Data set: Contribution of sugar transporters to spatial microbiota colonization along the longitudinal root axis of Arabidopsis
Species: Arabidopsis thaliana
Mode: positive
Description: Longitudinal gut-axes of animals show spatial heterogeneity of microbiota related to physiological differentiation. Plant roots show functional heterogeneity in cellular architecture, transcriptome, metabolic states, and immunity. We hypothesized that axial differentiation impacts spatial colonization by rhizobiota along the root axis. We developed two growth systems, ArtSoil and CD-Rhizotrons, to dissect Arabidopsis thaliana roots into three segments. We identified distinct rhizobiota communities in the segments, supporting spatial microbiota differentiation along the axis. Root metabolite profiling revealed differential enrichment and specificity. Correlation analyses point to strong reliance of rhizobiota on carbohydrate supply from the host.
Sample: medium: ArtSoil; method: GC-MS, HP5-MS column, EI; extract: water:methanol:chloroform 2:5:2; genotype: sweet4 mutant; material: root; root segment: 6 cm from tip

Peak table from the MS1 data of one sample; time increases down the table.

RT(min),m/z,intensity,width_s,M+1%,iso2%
20.11,297.2,3.0e3,2,-,-
20.11,82.0,2.5e3,2,-,-
20.11,129.0,1.1e4,3,-,-
20.11,111.1,7.5e3,2,-,-
20.11,205.1,5.2e3,4,-,-
20.11,469.4,3.0e3,2,30,15
20.11,386.2,2.3e3,2,-,-
20.11,123.0,2.2e3,2,-,-
20.11,206.1,2.1e3,3,-,-
20.11,156.0,3.7e3,2,-,-
20.11,185.1,6.8e3,2,16,15
20.11,421.1,2.4e3,2,38,-
20.11,296.2,2.2e3,2,-,-
20.12,367.3,2.2e3,2,28,-
20.14,181.0,2.5e3,2,-,-
20.15,182.0,2.3e3,2,-,-
20.15,197.0,4.5e3,2,-,-
20.15,233.0,2.3e3,2,-,-
20.16,314.1,2.5e3,1,-,-
20.33,221.1,4.0e3,2,21,-
20.44,356.1,3.4e3,2,34,22
20.46,399.3,3.6e3,2,39,13
20.51,242.1,5.8e3,2,-,-
20.52,314.1,4.4e3,2,-,-
20.52,450.2,2.0e3,1,-,-
20.52,361.1,5.3e3,2,-,-
20.53,451.1,2.2e3,2,-,-
20.54,348.2,8.4e3,1,32,16
20.54,355.1,5.6e3,2,36,21
20.54,259.1,4.7e3,2,23,13
20.57,84.1,5.0e3,2,-,-
20.57,158.1,2.8e3,2,-,-
20.57,125.0,2.6e3,2,-,-
20.57,121.0,2.0e3,2,-,-
20.58,112.1,1.3e4,2,-,-
20.58,70.1,1.1e4,2,-,-
20.58,71.1,1.1e4,2,-,-
20.58,113.1,7.0e3,2,12,-
20.58,83.1,6.5e3,2,-,-
20.58,143.0,5.4e3,2,-,-
20.58,98.0,5.3e3,2,-,-
20.58,203.0,5.0e3,2,-,-
20.58,97.0,4.1e3,2,-,-
20.58,297.2,3.5e3,2,23,-
20.58,166.0,3.0e3,2,-,-
20.58,184.1,2.2e3,2,-,-
20.58,82.0,2.0e3,2,-,-
20.58,139.1,3.7e3,2,-,-
20.58,219.1,3.3e3,3,-,-
20.58,157.0,2.9e3,5,-,-
20.58,229.1,2.0e3,2,-,-
20.58,169.0,7.4e3,2,21,17
20.58,271.1,7.2e3,2,29,25
20.58,243.1,5.5e3,2,-,-
20.58,331.1,4.9e3,2,-,-
20.58,319.1,4.1e3,2,-,-
20.58,332.0,2.4e3,2,-,-
20.58,245.0,2.2e3,2,-,-
20.58,315.1,2.0e3,2,-,-
20.58,161.0,2.2e3,2,-,-
20.58,155.0,1.9e3,3,-,-
20.58,332.1,1.9e3,3,-,-
20.59,116.0,2.5e3,2,-,-
20.66,333.1,2.8e3,2,-,-
20.67,169.0,3.9e3,2,-,-
20.67,189.0,3.2e3,3,-,-
20.67,245.0,2.3e3,2,-,-
20.67,305.1,2.1e3,2,-,-
20.67,231.0,1.8e3,2,-,-
20.67,271.1,3.6e3,2,-,-
20.67,243.1,3.3e3,2,-,-
20.67,494.2,2.7e3,2,46,26
20.72,117.0,1.3e4,2,12,-
20.72,361.1,1.1e4,2,37,24
20.72,132.0,7.7e3,2,-,-
20.72,160.0,2.5e3,2,-,-
20.72,201.0,2.2e3,2,-,-
20.72,425.4,9.0e3,1,37,12
20.72,129.0,7.7e3,2,-,-
20.72,145.0,6.8e3,3,-,-
20.72,440.4,2.8e3,2,29,16
20.74,369.1,1.4e4,2,39,28
20.74,267.0,1.2e4,2,25,24
20.74,296.1,9.6e3,2,-,-
20.74,415.0,9.3e3,2,40,-
20.74,401.0,8.9e3,2,40,29
20.74,327.0,8.3e3,2,34,26
20.74,205.0,6.5e3,3,-,-
20.74,265.0,6.1e3,2,-,-
20.74,297.1,5.8e3,2,27,-
20.74,325.0,5.7e3,2,34,-
20.74,279.1,5.1e3,2,-,-
20.74,460.9,3.3e3,2,38,-
20.74,417.0,3.0e3,2,38,17
20.74,206.1,2.7e3,3,-,-
20.74,505.1,9.9e3,2,35,17
20.74,399.0,4.4e3,2,37,-
20.74,339.0,3.8e3,2,-,-
20.74,475.0,3.2e3,2,38,-
20.74,489.1,2.8e3,2,-,-
